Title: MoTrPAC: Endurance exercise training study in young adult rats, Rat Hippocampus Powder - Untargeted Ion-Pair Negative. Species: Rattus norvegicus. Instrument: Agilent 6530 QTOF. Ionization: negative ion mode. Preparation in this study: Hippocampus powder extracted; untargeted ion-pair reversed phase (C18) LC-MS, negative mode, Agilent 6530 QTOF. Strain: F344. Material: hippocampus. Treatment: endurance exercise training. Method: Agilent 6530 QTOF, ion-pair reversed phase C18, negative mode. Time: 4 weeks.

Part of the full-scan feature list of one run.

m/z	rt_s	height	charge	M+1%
1153.059	849	1.5e3	-	-
1091.046	849	1.5e3	-	-
1077.056	849	1.4e3	-	-
1127.050	849	1.3e3	-	-
1067.042	849	1.2e3	-	-
1056.053	849	1.2e3	-	-
991.045	849	1.1e3	1	73
937.032	849	1.0e3	-	-
1016.035	850	1.1e3	-	-
911.764	851	3.7e3	-	-
1123.027	851	2.3e3	-	-
1173.056	851	2.1e3	1	72
1137.057	851	1.8e3	1	76
1066.062	851	1.8e3	-	-
1141.050	851	1.7e3	-	-
1177.062	851	1.7e3	-	-
1103.045	851	1.7e3	-	-
1135.050	851	1.7e3	-	-
1053.045	851	1.7e3	1	96
1170.069	851	1.5e3	-	-
1063.045	851	1.4e3	-	-
1074.054	851	1.4e3	1	102
1006.052	851	1.1e3	-	-
958.046	851	1.1e3	-	-
574.305	851	9.6e2	-	-
952.048	851	9.2e2	-	-
656.831	852	3.2e3	-	-
1125.052	852	2.1e3	-	-
1197.057	852	1.9e3	-	-
1145.057	852	1.8e3	-	-
1161.058	852	1.8e3	-	-
1181.055	852	1.7e3	1	88
1149.059	852	1.7e3	-	-
1083.045	852	1.5e3	-	-
1108.070	852	1.5e3	-	-
1081.049	852	1.4e3	-	-
1025.038	852	1.3e3	-	-
996.037	852	1.3e3	-	-
1024.044	852	1.2e3	-	-
976.041	852	1.2e3	-	-
1007.041	852	1.2e3	-	-
970.047	852	1.1e3	-	-
975.032	852	1.1e3	-	-
913.026	852	1.0e3	-	-
974.055	852	9.8e2	-	-
966.045	852	9.8e2	-	-
141.017	852	9.5e2	-	-
1166.695	853	3.8e3	-	-
467.287	853	3.0e3	-	-
1133.055	853	2.2e3	-	-
1155.055	853	1.9e3	1	75
1119.055	853	1.8e3	-	-
1085.041	853	1.8e3	-	-
1041.042	853	1.8e3	-	-
1078.047	853	1.7e3	1	87
1099.049	853	1.7e3	-	-
1087.044	853	1.7e3	-	-
1033.041	853	1.7e3	-	-
1196.070	853	1.7e3	-	-
1192.063	853	1.6e3	1	117
1151.045	853	1.5e3	-	-
1039.030	853	1.5e3	-	-
512.308	853	1.4e3	-	-
1172.065	853	1.4e3	-	-
982.027	853	1.4e3	-	-
1084.062	853	1.3e3	-	-
1071.042	853	1.3e3	-	-
390.311	853	1.3e3	-	-
1017.009	853	1.3e3	-	-
407.265	853	1.3e3	-	-
1011.035	853	1.2e3	-	-
898.041	853	1.2e3	-	-
826.027	853	1.2e3	-	-
1004.042	853	1.1e3	-	-
963.032	853	1.1e3	-	-
945.029	853	1.0e3	-	-
513.991	853	9.3e2	-	-
1026.084	853	9.3e2	-	-
939.026	853	8.9e2	-	-
472.260	854	2.1e3	-	-
739.396	854	2.0e3	-	-
1167.058	854	2.0e3	1	68
391.290	854	2.0e3	-	-
1113.045	854	1.8e3	-	-
1136.070	854	1.8e3	-	-
1109.041	854	1.7e3	-	-
1045.048	854	1.5e3	-	-
1095.047	854	1.4e3	-	-
1112.066	854	1.4e3	-	-
955.039	854	1.0e3	-	-
995.042	854	9.9e2	-	-
942.040	854	9.5e2	-	-
469.286	854	9.3e2	-	-
389.296	856	2.7e3	-	-
1041.011	856	2.3e3	-	-
1122.992	856	2.0e3	-	-
472.249	856	2.0e3	-	-
1153.014	856	1.9e3	-	-
1195.017	856	1.9e3	-	-
1111.030	856	1.8e3	-	-
1036.024	856	1.7e3	1	79
1179.018	856	1.7e3	-	-
1157.024	856	1.7e3	-	-
1191.024	856	1.7e3	-	-
1155.013	856	1.7e3	-	-
1063.023	856	1.7e3	-	-
1187.021	856	1.6e3	-	-
1029.015	856	1.6e3	-	-
1089.009	856	1.6e3	-	-
1085.013	856	1.5e3	-	-
1145.013	856	1.4e3	-	-
1072.029	856	1.4e3	-	-
1021.017	856	1.4e3	-	-
1079.019	856	1.3e3	-	-
1002.018	856	1.3e3	-	-
1011.015	856	1.2e3	-	-
1019.010	856	1.1e3	-	-
1045.015	856	1.1e3	-	-
941.017	856	9.2e2	-	-
1129.052	857	2.0e3	-	-
494.331	857	1.7e3	-	-
1144.064	857	1.7e3	-	-
1186.063	857	1.6e3	-	-
1116.064	857	1.5e3	-	-
1069.044	857	1.4e3	-	-
1057.050	857	1.3e3	-	-
1003.041	857	1.1e3	-	-
686.208	857	1.0e3	-	-
934.032	857	9.1e2	-	-
996.716	858	4.3e3	-	-
911.741	858	4.2e3	-	-
1166.668	858	3.1e3	-	-
391.280	858	2.2e3	-	-
953.010	858	2.1e3	-	-
1116.024	858	2.0e3	-	-
132.919	858	1.9e3	-	-
434.276	858	1.8e3	-	-
1034.013	858	1.8e3	-	-
1193.015	858	1.8e3	-	-
571.837	858	1.7e3	-	-
1151.017	858	1.6e3	-	-
1066.018	858	1.6e3	-	-
1104.032	858	1.5e3	-	-
1137.019	858	1.5e3	-	-
540.359	858	1.3e3	-	-
984.994	858	1.3e3	-	-
967.003	858	9.7e2	-	-
471.251	859	4.1e3	-	-
484.264	859	3.7e3	-	-
1110.026	859	1.9e3	-	-
1106.056	859	1.9e3	-	-
1170.032	859	1.9e3	-	-
1192.038	859	1.8e3	-	-
1054.019	859	1.8e3	-	-
1183.013	859	1.8e3	-	-
1112.043	859	1.8e3	-	-
1098.023	859	1.6e3	-	-
985.022	859	1.6e3	-	-
1186.032	859	1.6e3	-	-
1134.023	859	1.5e3	-	-
1048.018	859	1.5e3	-	-
1018.024	859	1.5e3	1	73
1006.020	859	1.4e3	-	-
1030.019	859	1.4e3	-	-
1099.007	859	1.4e3	-	-
918.995	859	1.3e3	1	81
954.036	859	1.2e3	-	-
390.299	859	1.2e3	-	-
1007.008	859	1.2e3	-	-
469.015	859	1.0e3	-	-
471.264	860	4.0e3	-	-
1110.052	860	1.9e3	-	-
1180.064	860	1.9e3	-	-
1157.053	860	1.9e3	-	-
1162.063	860	1.8e3	-	-
1152.068	860	1.7e3	-	-
1182.074	860	1.5e3	-	-
1046.051	860	1.4e3	-	-
1081.035	860	1.4e3	-	-
970.028	860	1.3e3	-	-
1016.055	860	1.2e3	-	-
1079.040	860	1.2e3	-	-
1009.036	860	1.1e3	-	-
972.038	860	1.0e3	-	-
481.301	860	9.6e2	-	-
938.019	860	9.4e2	-	-
943.030	860	9.2e2	-	-
1194.064	861	1.9e3	-	-
1185.060	861	1.9e3	-	-
1070.034	861	1.9e3	-	-
1098.062	861	1.6e3	-	-
1086.059	861	1.6e3	-	-
1181.051	861	1.4e3	-	-
1002.041	861	1.3e3	-	-
966.018	861	1.3e3	-	-
1034.044	861	1.2e3	-	-
1027.036	861	1.0e3	-	-
542.317	861	1.0e3	-	-
1143.017	862	1.9e3	-	-
1088.024	862	1.8e3	-	-
1100.037	862	1.7e3	-	-
1052.015	862	1.6e3	-	-
1008.016	862	1.6e3	-	-
1050.019	862	1.5e3	-	-
1028.016	862	1.5e3	-	-
1165.010	862	1.4e3	-	-
1131.014	862	1.4e3	-	-
972.002	862	1.3e3	-	-
1013.014	862	1.1e3	-	-
1047.021	862	9.8e2	-	-
574.290	862	9.5e2	-	-
115.919	862	9.1e2	-	-
558.277	862	9.0e2	-	-
484.277	863	3.2e3	-	-
1022.034	863	1.8e3	-	-
1174.049	863	1.7e3	-	-
1080.047	863	1.7e3	-	-
1164.058	863	1.7e3	-	-
1052.039	863	1.7e3	-	-
1198.063	863	1.6e3	-	-
1090.050	863	1.6e3	-	-
1096.057	863	1.6e3	-	-
1190.073	863	1.6e3	-	-
1076.048	863	1.5e3	-	-
1121.041	863	1.5e3	-	-
1050.039	863	1.4e3	-	-
1055.028	863	1.4e3	-	-
1004.034	863	1.3e3	-	-
1031.045	863	1.3e3	-	-
1012.046	863	1.3e3	-	-
586.330	863	1.3e3	-	-
893.003	863	1.3e3	1	83
407.264	863	1.0e3	-	-
961.037	863	9.9e2	-	-
962.030	863	9.8e2	-	-
944.043	863	8.9e2	-	-
983.983	864	3.7e3	-	-
1062.021	864	2.0e3	-	-
1148.033	864	2.0e3	-	-
1103.015	864	1.8e3	-	-
1032.019	864	1.7e3	1	54
1198.030	864	1.7e3	-	-
1112.025	864	1.7e3	-	-
1108.026	864	1.7e3	-	-
1068.023	864	1.6e3	-	-
1058.017	864	1.6e3	-	-
1092.024	864	1.6e3	-	-
1014.017	864	1.6e3	-	-
1188.038	864	1.6e3	-	-
1189.013	864	1.5e3	-	-
327.190	864	1.5e3	-	-
1133.024	864	1.4e3	-	-
1030.034	864	1.3e3	-	-
948.033	864	1.3e3	-	-
950.007	864	1.1e3	-	-
928.020	864	1.0e3	-	-
1009.006	864	9.8e2	-	-
949.002	864	9.5e2	-	-
722.024	865	3.8e3	1	29
891.978	865	3.8e3	1	25
544.266	865	2.5e3	-	-
379.148	865	2.0e3	-	-
787.230	865	2.0e3	-	-
1156.027	865	1.9e3	-	-
1126.042	865	1.8e3	-	-
1036.017	865	1.6e3	1	70
1086.025	865	1.6e3	-	-
1026.010	865	1.5e3	-	-
957.183	865	1.5e3	-	-
1016.023	865	1.5e3	1	91
1102.025	865	1.4e3	-	-
1107.008	865	1.0e3	-	-
963.007	865	9.6e2	-	-
1146.930	866	2.5e3	-	-
496.313	866	2.4e3	-	-
1140.050	866	1.8e3	-	-
1122.027	866	1.7e3	-	-
1156.043	866	1.7e3	-	-
1053.018	866	1.6e3	-	-
1158.058	866	1.6e3	-	-
1141.019	866	1.6e3	1	112
1107.049	866	1.6e3	-	-
1185.022	866	1.5e3	-	-
1178.068	866	1.5e3	-	-
1044.027	866	1.4e3	-	-
1175.047	866	1.4e3	-	-
974.023	866	1.2e3	1	62
1066.060	866	1.2e3	-	-
551.320	866	1.1e3	-	-
997.018	866	1.0e3	-	-
971.022	866	9.1e2	-	-
976.953	867	4.0e3	-	-
1061.928	867	3.3e3	-	-
1146.902	867	2.7e3	-	-
1040.015	867	2.5e3	-	-
496.303	867	2.3e3	-	-
801.966	867	2.2e3	-	-
1164.036	867	2.0e3	-	-
494.319	867	2.0e3	-	-
1194.032	867	1.9e3	-	-
1174.026	867	1.7e3	-	-
1096.035	867	1.7e3	-	-
1146.035	867	1.6e3	-	-
497.295	867	1.6e3	-	-
1082.021	867	1.6e3	-	-
872.206	867	1.6e3	-	-
617.281	867	1.6e3	-	-
1158.032	867	1.5e3	-	-
1178.046	867	1.5e3	-	-
990.022	867	1.4e3	-	-
993.001	867	1.4e3	-	-
1010.022	867	1.4e3	-	-
469.020	867	1.3e3	-	-
390.304	867	1.3e3	-	-
1084.017	867	1.3e3	-	-
1075.030	867	1.3e3	-	-
512.297	867	1.3e3	-	-
1197.028	867	1.3e3	-	-
960.026	867	1.1e3	-	-
956.008	867	1.1e3	-	-
1128.126	867	1.1e3	-	-
958.021	867	1.1e3	-	-
491.307	867	9.7e2	-	-
955.007	867	9.1e2	-	-
1132.035	868	1.7e3	-	-
1020.030	868	1.6e3	-	-
858.008	868	1.2e3	-	-
980.998	869	4.2e3	-	-
503.370	869	3.4e3	-	-
656.815	869	2.5e3	-	-
475.308	869	2.4e3	-	-
1038.007	869	2.1e3	-	-
1184.032	869	1.8e3	-	-
872.013	869	1.7e3	-	-
1100.025	869	1.7e3	1	65
1128.023	869	1.7e3	-	-
1120.020	869	1.6e3	-	-
1078.017	869	1.6e3	-	-
1094.023	869	1.5e3	-	-
1072.029	869	1.4e3	-	-
551.310	869	1.3e3	-	-
412.308	869	1.3e3	-	-
1000.007	869	1.2e3	-	-
810.581	870	2.3e3	-	-
130.943	870	2.1e3	-	-
573.300	870	2.0e3	-	-
1124.022	870	2.0e3	-	-
1190.031	870	1.8e3	-	-
1136.019	870	1.7e3	-	-
1090.021	870	1.7e3	-	-
486.864	870	1.7e3	-	-
1176.050	870	1.6e3	-	-
586.317	870	1.6e3	-	-
1111.011	870	1.5e3	-	-
1046.024	870	1.4e3	-	-
493.327	870	1.4e3	-	-
554.289	870	1.3e3	-	-
1068.037	870	1.3e3	-	-
996.011	870	1.3e3	-	-
1002.019	870	1.3e3	1	88
495.324	870	1.2e3	-	-
970.025	870	1.0e3	-	-
934.014	870	1.0e3	-	-
948.015	870	9.6e2	-	-
231.939	871	1.9e3	-	-
953.018	871	1.9e3	1	71
570.320	871	1.6e3	-	-
1140.028	871	1.6e3	1	73
1060.019	871	1.5e3	-	-
730.605	871	1.5e3	-	-
994.014	871	1.4e3	-	-
1064.033	871	1.4e3	-	-
542.302	871	1.3e3	-	-
709.260	871	1.3e3	-	-
1023.022	871	1.2e3	-	-
964.014	871	1.2e3	-	-
932.009	871	1.1e3	-	-
1067.006	871	1.0e3	-	-
893.995	871	9.7e2	-	-
944.012	871	9.1e2	-	-
685.264	872	2.5e3	-	-
316.915	872	1.6e3	-	-
571.842	872	1.6e3	-	-
1161.012	872	1.4e3	-	-
822.595	872	1.2e3	-	-
471.992	872	1.1e3	-	-
1081.022	872	1.1e3	-	-
646.318	872	1.0e3	-	-
1169.028	872	1.0e3	-	-
1108.034	873	1.5e3	1	102
1056.039	873	1.4e3	-	-
1054.036	873	1.3e3	-	-
1171.028	873	1.2e3	-	-
1119.048	873	1.1e3	-	-
1073.027	873	1.0e3	-	-
922.021	873	1.0e3	-	-
471.263	874	1.8e3	-	-
1182.031	874	1.8e3	-	-
1102.033	874	1.5e3	-	-
1154.032	874	1.5e3	-	-
